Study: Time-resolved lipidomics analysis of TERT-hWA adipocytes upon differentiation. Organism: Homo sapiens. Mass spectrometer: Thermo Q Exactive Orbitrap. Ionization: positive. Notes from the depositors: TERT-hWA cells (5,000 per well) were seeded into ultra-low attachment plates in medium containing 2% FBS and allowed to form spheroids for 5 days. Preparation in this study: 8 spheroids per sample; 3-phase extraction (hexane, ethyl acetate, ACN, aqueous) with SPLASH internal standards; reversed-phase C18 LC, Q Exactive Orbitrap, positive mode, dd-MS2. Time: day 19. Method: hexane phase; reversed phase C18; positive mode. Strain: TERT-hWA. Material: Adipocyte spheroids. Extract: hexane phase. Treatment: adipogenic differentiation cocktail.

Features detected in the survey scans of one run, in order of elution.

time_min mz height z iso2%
21.16 450.358 6.5e4 - -
21.16 269.136 6.2e4 - -
21.16 331.223 6.0e4 - -
21.21 708.513 9.3e4 - -
21.21 914.818 6.8e4 - -
21.21 818.781 5.8e4 - -
21.21 355.281 5.0e4 - -
21.25 462.147 7.0e4 - -
21.25 330.300 5.4e4 - -
21.29 838.838 8.3e4 - -
21.29 1015.853 7.9e4 1 -
21.34 939.714 2.0e5 - -
21.34 1017.732 1.9e5 1 -
21.34 1085.719 1.6e5 1 -
21.34 859.775 1.6e5 - -
21.34 878.737 1.5e5 - -
21.34 941.718 1.0e5 - -
21.34 1153.703 9.5e4 - -
21.34 1007.705 8.1e4 - -
21.38 992.886 1.7e5 1 -
21.38 1075.687 1.2e5 1 -
21.38 966.735 1.1e5 - -
21.38 320.316 7.4e4 - -
21.38 980.844 7.1e4 - -
21.38 298.246 5.5e4 - -
21.43 285.298 5.9e4 - -
21.47 557.446 6.4e4 - -
21.47 293.173 6.1e4 - -
21.47 362.759 5.8e4 - -
21.47 464.292 5.0e4 - -
21.51 385.775 6.7e4 - -
21.51 288.181 6.5e4 - -
21.51 332.331 6.4e4 - -
21.51 368.292 6.0e4 - -
21.51 319.284 5.7e4 - -
21.51 262.050 5.4e4 - -
21.56 991.715 2.4e5 1 -
21.56 833.759 1.7e5 - -
21.56 940.718 1.7e5 - -
21.56 855.654 1.4e5 1 -
21.56 855.826 1.3e5 1 -
21.56 281.248 1.2e5 - -
21.56 1127.691 1.0e5 - -
21.56 981.689 9.4e4 - -
21.56 1049.674 8.6e4 - -
21.56 379.252 5.9e4 - -
21.56 274.165 5.3e4 - -
21.60 966.869 2.2e5 1 -
21.60 1059.703 1.8e5 1 -
21.60 954.838 1.5e5 1 -
21.60 989.834 1.1e5 1 -
21.65 916.832 1.3e5 1 -
21.65 855.673 9.3e4 - -
21.65 513.420 7.9e4 - -
21.65 646.460 7.2e4 - -
21.65 258.170 5.2e4 - -
21.65 480.158 5.0e4 - -
21.69 283.190 7.9e4 - -
21.69 638.657 7.1e4 - -
21.69 274.201 5.6e4 - -
21.69 898.782 5.5e4 - -
21.73 310.223 1.2e5 - -
21.73 750.794 9.5e4 - -
21.73 313.236 9.1e4 - -
21.73 933.789 8.0e4 - -
21.73 356.389 5.6e4 - -
21.78 834.792 1.6e5 1 -
21.78 694.833 7.0e4 - -
21.78 752.792 6.4e4 - -
21.78 308.207 5.4e4 - -
21.78 326.269 4.7e4 - -
21.82 895.772 1.2e5 1 -
21.82 887.684 9.6e4 - -
21.82 839.747 7.4e4 - -
21.82 963.820 7.1e4 - -
21.87 344.105 9.1e4 - -
21.91 386.152 9.4e4 - -
21.91 414.184 6.8e4 - -
21.91 355.282 6.5e4 - -
21.91 359.205 6.0e4 - -
21.91 719.855 5.9e4 - -
21.91 272.222 5.0e4 - -
22.00 843.742 1.4e5 1 -
22.00 841.668 6.6e4 - -
22.00 422.290 5.2e4 - -
22.04 843.684 1.8e5 1 -
22.04 813.732 1.2e5 - -
22.04 808.778 1.0e5 - -
22.04 332.280 8.8e4 - -
22.04 951.779 7.4e4 - -
22.04 274.165 5.1e4 - -
22.04 372.136 4.9e4 - -
22.09 869.757 2.1e5 1 -
22.09 325.221 6.2e4 - -
22.09 956.866 6.1e4 - -
22.09 269.075 4.4e4 - -
22.27 932.861 2.1e5 - -
22.27 446.888 6.4e4 - -
22.32 614.819 1.5e5 - -
22.32 709.826 6.8e4 - -
22.32 371.163 4.4e4 - -
22.36 464.374 1.8e5 - -
22.36 696.608 9.2e4 - -
22.36 460.306 5.8e4 - -
22.36 298.246 5.4e4 - -
22.41 818.782 6.5e4 - -
22.45 422.882 2.2e5 - -
22.45 378.901 7.8e4 - -
22.45 420.969 6.3e4 - -
22.45 326.269 4.8e4 - -
22.50 682.807 1.1e5 - -
22.50 369.298 4.7e4 - -
22.50 516.427 4.5e4 - -
22.50 674.776 4.4e4 - -
22.55 573.851 1.0e5 - -
22.55 362.760 5.7e4 - -
22.55 773.276 4.8e4 - -
22.59 962.912 1.0e5 1 -
22.59 606.788 6.0e4 - -
22.59 896.799 5.9e4 - -
22.59 631.810 4.3e4 - -
22.64 332.332 5.6e4 - -
22.64 429.844 4.9e4 - -
22.64 562.521 4.8e4 - -
22.64 329.158 4.7e4 - -
22.64 918.850 4.4e4 - -
22.68 499.905 6.1e4 - -
22.68 371.885 5.7e4 - -
22.73 363.930 8.1e4 - -
22.73 762.821 4.9e4 - -
22.73 283.176 4.7e4 - -
22.78 308.207 4.9e4 - -
22.78 286.202 4.2e4 - -
22.82 515.892 1.5e5 - -
22.82 316.212 4.7e4 - -
22.87 310.913 5.0e4 - -
22.91 389.255 5.5e4 - -
22.91 439.873 5.3e4 - -
22.91 368.265 5.0e4 - -
22.96 958.881 1.9e5 1 27
22.96 963.837 1.3e5 1 -
22.96 828.811 1.0e5 - -
22.96 866.819 5.9e4 - -
22.96 368.292 4.9e4 - -
22.96 325.199 4.6e4 - -
22.96 463.132 4.3e4 - -
23.01 559.518 1.6e5 1 -
23.01 434.781 5.8e4 - -
23.01 594.603 5.4e4 - -
23.10 413.323 4.3e4 - -
23.14 953.794 9.4e4 - -
23.14 355.289 4.6e4 - -
23.19 291.194 5.1e4 - -
23.19 305.172 4.6e4 - -
23.23 385.292 5.1e4 - -
23.28 278.269 3.9e4 - -
23.28 356.389 3.9e4 - -
23.32 674.776 4.0e4 - -
23.37 317.115 1.7e5 - -
23.37 351.100 1.6e5 - -
23.37 631.810 5.1e4 - -
23.37 320.244 4.1e4 - -
23.41 465.378 6.3e4 - -
23.41 310.201 4.7e4 - -
23.46 616.816 9.2e4 - -
23.46 577.540 8.5e4 - -
23.46 402.358 5.2e4 - -
23.51 255.121 4.8e4 - -
23.51 389.346 4.7e4 - -
23.55 927.779 7.9e4 - -
23.55 289.141 4.2e4 - -
23.55 304.176 4.1e4 - -
23.59 334.187 4.7e4 - -
23.59 538.145 4.3e4 - -
23.59 287.962 4.3e4 - -
23.59 321.206 4.1e4 - -
23.64 271.033 6.2e4 - -
23.69 773.276 5.2e4 - -
23.73 422.327 1.1e5 - -
23.73 327.178 4.4e4 - -
23.73 317.136 3.8e4 - -
23.77 986.913 8.7e4 - -
23.77 991.868 7.5e4 - -
23.77 284.222 5.1e4 - -
23.77 278.269 4.7e4 - -
23.82 672.778 5.2e4 - -
23.82 283.116 4.5e4 - -
23.82 339.142 4.2e4 - -
23.82 413.323 4.1e4 - -
23.82 266.197 4.0e4 - -
23.82 274.188 3.8e4 - -
23.86 880.833 1.9e5 1 -
23.86 885.790 1.6e5 - -
23.86 674.775 4.7e4 - -
23.91 406.786 5.1e4 - -
23.91 810.752 4.4e4 - -
23.96 269.075 6.7e4 - -
23.96 702.537 3.9e4 - -
24.00 965.852 2.4e5 1 27
24.00 981.825 4.5e4 - -
